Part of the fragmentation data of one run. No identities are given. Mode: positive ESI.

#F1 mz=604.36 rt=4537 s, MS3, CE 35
strong (>30%): 568.401
medium (5-30%): 538.636 526.085 586.356 307.541 187.904 539.450

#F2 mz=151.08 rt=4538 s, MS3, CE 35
strong (>30%): 78.952 94.865 122.840

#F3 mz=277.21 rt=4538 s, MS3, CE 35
strong (>30%): 259.293 241.263
medium (5-30%): 149.090 135.055 221.281 235.279 207.021 162.998 147.094 231.266 195.127 217.111 177.200 161.144 203.192 120.989 171.128 153.057
weak (<5%): 159.150 185.264 137.160

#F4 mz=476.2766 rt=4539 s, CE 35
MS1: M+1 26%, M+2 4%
strong (>30%): 458.207 335.376
medium (5-30%): 415.247

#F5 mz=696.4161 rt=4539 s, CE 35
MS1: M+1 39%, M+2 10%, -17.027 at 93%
strong (>30%): 499.337 517.219 664.284 661.205 354.981 678.730
medium (5-30%): 677.494 686.954 660.524 648.577 511.479 635.272 346.744 563.843 283.294 384.434 530.437
weak (<5%): 598.102 337.322 308.266

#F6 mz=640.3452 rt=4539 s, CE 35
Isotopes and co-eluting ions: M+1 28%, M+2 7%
strong (>30%): 622.276
medium (5-30%): 604.365 544.294
weak (<5%): 286.095

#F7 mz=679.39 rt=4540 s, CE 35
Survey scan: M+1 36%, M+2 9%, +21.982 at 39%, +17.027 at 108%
strong (>30%): 559.022 670.123 355.028 521.437 499.219
medium (5-30%): 631.439 286.045

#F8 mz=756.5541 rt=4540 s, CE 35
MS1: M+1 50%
strong (>30%): 738.375 726.247 518.557 197.234 718.252
medium (5-30%): 611.227 565.137 394.389 725.482 720.521 512.431 444.520 493.980 500.551 207.804 740.348 197.986 336.362 285.096 576.369 524.093 545.272 615.245 747.498

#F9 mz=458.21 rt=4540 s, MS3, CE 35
strong (>30%): 415.261 261.317
medium (5-30%): 243.207 304.322 163.060 440.252
weak (<5%): 154.794

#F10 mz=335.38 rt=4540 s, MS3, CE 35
strong (>30%): 317.298 243.107 173.117 159.093 105.047 149.066 261.298 281.478 117.105 135.067 161.047 120.941 147.208 225.129 133.068 175.173 108.989
medium (5-30%): 145.023 130.993 201.161 179.308 187.202 189.076 119.071 129.092 139.017 146.165 165.071

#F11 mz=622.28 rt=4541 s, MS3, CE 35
strong (>30%): 604.350
medium (5-30%): 337.348 544.277 568.337 586.318 286.118 188.062 556.390
weak (<5%): 206.120 526.350

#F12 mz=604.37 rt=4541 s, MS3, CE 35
strong (>30%): 568.296 538.358 586.300
medium (5-30%): 188.105 526.288

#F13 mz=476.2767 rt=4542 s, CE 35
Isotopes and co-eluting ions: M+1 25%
strong (>30%): 458.258 335.278
medium (5-30%): 415.264

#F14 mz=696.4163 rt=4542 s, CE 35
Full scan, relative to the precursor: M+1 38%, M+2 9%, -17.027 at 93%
strong (>30%): 499.422 678.697 355.112 661.213
medium (5-30%): 664.464 677.649 337.217 511.162 516.654 665.495 669.317 589.388 515.254
weak (<5%): 384.826

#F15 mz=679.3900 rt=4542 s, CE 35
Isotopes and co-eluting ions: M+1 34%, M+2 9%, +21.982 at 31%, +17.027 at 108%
strong (>30%): 660.883 661.491 670.069 643.265 559.538 558.154
medium (5-30%): 619.730 651.849 580.419 495.494 493.387 625.046 618.795 672.699 447.391 506.482 590.458 398.773 336.890 648.341 548.822 603.314 609.370
weak (<5%): 498.854 611.034

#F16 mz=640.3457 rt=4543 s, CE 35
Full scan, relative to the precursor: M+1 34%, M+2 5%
strong (>30%): 622.268
medium (5-30%): 604.279 556.255 544.257

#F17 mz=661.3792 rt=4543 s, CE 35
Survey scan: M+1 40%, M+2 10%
strong (>30%): 481.285 445.418 463.335 337.404 371.254
medium (5-30%): 499.311 421.249 353.390 379.359 347.360 263.212 407.332 427.282 643.228 335.406 389.689 391.200 343.391 389.064
weak (<5%): 433.462 333.308 253.223 533.349

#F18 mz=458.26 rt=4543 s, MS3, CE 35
strong (>30%): 415.241 261.256
medium (5-30%): 243.188 304.375
weak (<5%): 440.374

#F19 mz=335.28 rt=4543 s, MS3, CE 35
strong (>30%): 317.383 261.288 161.016 131.066 173.042 187.143 159.129 135.209 148.959
medium (5-30%): 243.349 205.145 162.922 104.990 109.014 177.029 275.227 123.129 110.927 118.900 175.076 120.934 276.247 117.096 223.358 145.029 185.160 277.213 133.033

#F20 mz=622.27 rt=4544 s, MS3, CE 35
strong (>30%): 604.250
medium (5-30%): 337.303 568.281 586.308 556.208 286.128 544.301
weak (<5%): 188.097 538.522

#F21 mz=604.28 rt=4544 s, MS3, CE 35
strong (>30%): 568.375 586.296 538.456
medium (5-30%): 188.044 556.276 526.301
weak (<5%): 337.350

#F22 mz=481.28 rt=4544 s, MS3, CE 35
strong (>30%): 445.341 463.171 427.414 333.148
medium (5-30%): 201.107 263.375 435.464 209.365 421.324 377.374 203.033 386.980 287.363 389.291 171.229 255.425 463.776 327.435 233.348 301.475 159.050 311.272 229.409 274.950 291.350 245.171 281.238 415.391

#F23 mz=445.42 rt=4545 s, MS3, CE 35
strong (>30%): 371.330 353.228 427.316
medium (5-30%): 343.370 389.366 279.206 199.215 209.167 311.221 210.821 329.293 349.432 387.319 373.282 257.061 335.129 359.347 299.219 239.136 197.374 241.140 283.409 379.175 226.994 193.368 391.525 229.282
weak (<5%): 157.184

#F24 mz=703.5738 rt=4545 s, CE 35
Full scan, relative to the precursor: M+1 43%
strong (>30%): 540.393 685.610 541.513 539.425
medium (5-30%): 684.819
weak (<5%): 421.211 366.103

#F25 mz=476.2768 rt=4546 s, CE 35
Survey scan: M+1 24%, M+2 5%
strong (>30%): 458.199 335.285
medium (5-30%): 415.208

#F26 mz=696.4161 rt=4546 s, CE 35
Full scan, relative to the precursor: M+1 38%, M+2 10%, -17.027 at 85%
strong (>30%): 499.337 661.228 678.807 355.219
medium (5-30%): 516.562 337.203 559.994 677.733 665.476 651.336 515.429 481.228
weak (<5%): 492.556 680.886 666.948 606.567

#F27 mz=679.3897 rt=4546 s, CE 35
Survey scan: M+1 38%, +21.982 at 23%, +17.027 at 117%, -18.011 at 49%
strong (>30%): 661.248 619.027 669.975 636.951 630.966
medium (5-30%): 637.579 367.070 631.779 599.300 557.715 537.361 642.487 508.482 281.255 620.837 559.149 661.937 337.312 652.042
weak (<5%): 645.769 597.916 327.221 628.629 634.552

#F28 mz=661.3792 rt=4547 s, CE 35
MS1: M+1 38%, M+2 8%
strong (>30%): 481.280 445.426 463.286 337.270
medium (5-30%): 499.333 371.411 353.281 421.283 407.275 389.395 427.436 643.186 379.433 305.251 263.167 347.278 335.353 317.201 391.335 329.292
weak (<5%): 361.290 245.277

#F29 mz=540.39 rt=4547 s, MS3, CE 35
strong (>30%): 522.484

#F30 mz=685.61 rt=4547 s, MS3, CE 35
strong (>30%): 626.515 502.544
medium (5-30%): 471.108

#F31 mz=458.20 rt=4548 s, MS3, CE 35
strong (>30%): 415.312 261.144
medium (5-30%): 304.307 243.171 348.242 440.309
weak (<5%): 155.017

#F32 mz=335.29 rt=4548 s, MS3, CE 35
strong (>30%): 261.314 173.054 277.420 317.397 120.929 131.025
medium (5-30%): 123.109 299.437 108.861 159.138 116.930 105.018 175.100 189.183 119.016 171.118 145.090 242.938 203.196 147.184 235.075 185.131 111.146 215.246 177.115 245.184 161.366 149.055

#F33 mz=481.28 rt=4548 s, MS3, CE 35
strong (>30%): 463.435 445.326 371.521 353.335
medium (5-30%): 303.333 403.492 421.455 237.295 335.377 182.988 200.923 389.378 249.233 261.352 327.221 393.319 179.351 253.124 245.215 427.382 255.183 317.613 329.466 379.566 326.345 391.534 301.284 415.506

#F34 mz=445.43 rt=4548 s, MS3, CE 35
strong (>30%): 353.248 371.275 427.456
medium (5-30%): 335.250 325.343 314.990 227.179 239.371 299.275 171.244 417.433 401.295 301.436 329.140 403.678 279.335 355.490 267.339 311.246 213.117 271.370 317.433 194.892 237.225 351.442
weak (<5%): 223.265 164.906 409.474

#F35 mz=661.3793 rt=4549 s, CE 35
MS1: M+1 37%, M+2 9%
strong (>30%): 481.280 445.396 463.302 337.291 371.376
medium (5-30%): 499.304 353.305 427.431 421.260 407.323 379.223 389.233 263.159 643.391 365.353 335.408 245.226 329.294 391.351 305.336 347.412
weak (<5%): 433.361 317.351

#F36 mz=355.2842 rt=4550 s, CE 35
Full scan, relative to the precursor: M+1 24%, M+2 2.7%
strong (>30%): 337.280 263.233 245.236
medium (5-30%): 281.245 265.320

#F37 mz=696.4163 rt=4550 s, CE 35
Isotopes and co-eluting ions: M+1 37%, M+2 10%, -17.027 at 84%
strong (>30%): 678.995 615.593 371.234 555.291 662.156 499.314 429.244 500.727
medium (5-30%): 580.768 359.316 601.697 356.207 354.928 650.686 487.120 607.138 665.158 647.164 511.220 322.268 434.167 660.762 421.356 679.805 316.846 500.045

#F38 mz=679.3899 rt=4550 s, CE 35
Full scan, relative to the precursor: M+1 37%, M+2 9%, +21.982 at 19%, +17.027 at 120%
strong (>30%): 670.767 631.940 637.935 661.580
medium (5-30%): 430.904 619.158 483.885 478.309 221.131 662.314 265.283 463.468 372.003
weak (<5%): 206.111

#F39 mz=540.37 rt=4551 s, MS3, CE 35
strong (>30%): 302.207

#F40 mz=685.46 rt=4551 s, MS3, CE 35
strong (>30%): 502.609 626.406
medium (5-30%): 501.970 516.171

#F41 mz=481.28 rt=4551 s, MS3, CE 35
strong (>30%): 462.881 445.137 463.510 389.256 445.761 342.980 359.345
medium (5-30%): 317.424 341.334 163.041 333.349 261.537 377.390 257.240 182.993 369.646 159.352 202.965 335.376 399.489 351.401 353.412 345.332 303.467 297.339 315.037 249.471 233.357

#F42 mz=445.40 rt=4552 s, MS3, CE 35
strong (>30%): 353.379 427.505 371.193 335.249 389.379
medium (5-30%): 231.034 409.434 223.378 237.042 239.416 363.163 245.211 329.248 263.267 144.834 227.155 417.178 201.128 317.389 305.553 253.362 345.489 375.181 297.247 307.467 159.278 213.329 273.020

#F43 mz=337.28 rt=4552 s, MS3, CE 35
strong (>30%): 263.296 245.336 319.408 163.092
medium (5-30%): 120.886 175.142 161.229 123.039 149.174 181.120 195.109 189.187 130.973 179.060 109.103 243.316 185.193 235.368 273.535 111.073 105.121 137.116 205.235 134.921 279.245
weak (<5%): 127.006 295.374 261.297

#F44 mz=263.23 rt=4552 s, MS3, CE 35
strong (>30%): 245.216
medium (5-30%): 165.116 137.116 175.097
weak (<5%): 163.104 161.097

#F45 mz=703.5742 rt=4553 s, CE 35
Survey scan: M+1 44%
strong (>30%): 540.424 685.474 539.436
medium (5-30%): 541.285 626.258
weak (<5%): 365.251

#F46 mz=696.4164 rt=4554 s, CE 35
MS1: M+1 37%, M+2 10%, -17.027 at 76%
strong (>30%): 500.342 335.292 511.486 662.404 338.397 606.314 678.338 516.654 309.151 615.568 643.625 613.207 679.495 474.462 571.600
medium (5-30%): 665.775 244.869 518.499 669.600 577.734 359.311 387.875 523.807 556.225 554.662 660.042 281.311 661.725

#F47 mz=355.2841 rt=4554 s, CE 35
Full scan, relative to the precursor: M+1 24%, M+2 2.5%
strong (>30%): 337.315 263.155 245.216
medium (5-30%): 281.109 265.316

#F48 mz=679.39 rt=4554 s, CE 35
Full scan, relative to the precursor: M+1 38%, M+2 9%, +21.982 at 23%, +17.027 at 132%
strong (>30%): 662.060 642.411
medium (5-30%): 653.377 663.603 637.911 661.086 671.633 353.100 583.340 631.836 449.729
weak (<5%): 638.645

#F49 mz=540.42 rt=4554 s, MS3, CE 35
strong (>30%): 522.305 203.289 164.219 377.364
medium (5-30%): 378.159

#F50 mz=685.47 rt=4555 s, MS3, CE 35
strong (>30%): 626.301 502.612
medium (5-30%): 264.295 626.970
weak (<5%): 278.155

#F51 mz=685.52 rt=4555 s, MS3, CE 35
strong (>30%): 374.061 626.517 264.481 332.421
medium (5-30%): 208.494

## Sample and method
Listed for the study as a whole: food metagenome, blank sample
Acquired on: LTQ-FT (Thermo Fisher Scientific)
This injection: food: Bread; organism: food metagenome
Dataset: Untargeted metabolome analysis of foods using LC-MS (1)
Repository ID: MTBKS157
